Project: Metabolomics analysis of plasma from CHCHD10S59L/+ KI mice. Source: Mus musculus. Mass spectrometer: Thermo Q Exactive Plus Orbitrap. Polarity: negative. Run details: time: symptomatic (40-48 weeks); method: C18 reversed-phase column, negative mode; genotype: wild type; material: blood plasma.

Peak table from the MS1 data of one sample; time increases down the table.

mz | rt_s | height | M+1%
256.192 | 706 | 4.0e5 | 19
308.224 | 706 | 1.9e5 | 25
354.229 | 706 | 4.3e5 | -
339.218 | 706 | 3.9e5 | -
249.150 | 706 | 1.9e5 | -
365.195 | 707 | 4.8e5 | -
431.266 | 707 | 3.6e5 | 26
118.926 | 707 | 2.6e5 | -
146.960 | 707 | 5.4e5 | -
381.193 | 707 | 2.3e5 | 26
117.918 | 707 | 7.7e5 | -
429.250 | 707 | 7.4e5 | -
269.176 | 707 | 2.5e5 | -
347.146 | 708 | 4.5e5 | 16
415.133 | 708 | 1.7e5 | -
455.275 | 708 | 4.4e5 | 28
523.262 | 709 | 2.1e5 | -
283.192 | 709 | 2.2e5 | -
624.314 | 709 | 4.5e5 | 25
201.113 | 710 | 2.7e5 | 19
366.265 | 711 | 2.0e5 | -
118.926 | 711 | 3.1e5 | -
117.918 | 711 | 7.3e5 | -
114.933 | 711 | 4.8e5 | -
100.932 | 711 | 3.4e5 | -
117.918 | 712 | 7.9e5 | -
370.260 | 713 | 1.7e5 | -
371.208 | 713 | 4.9e5 | 27
333.208 | 713 | 2.6e5 | 30
253.181 | 713 | 1.7e5 | -
423.199 | 713 | 2.4e5 | -
284.224 | 713 | 1.8e5 | -
241.181 | 714 | 7.9e5 | 18
349.203 | 714 | 3.9e5 | 21
197.118 | 714 | 2.9e5 | -
377.195 | 714 | 7.4e5 | 22
279.160 | 714 | 4.0e5 | 20
169.086 | 714 | 3.4e5 | -
646.298 | 714 | 7.0e5 | 27
355.211 | 714 | 6.7e5 | 15
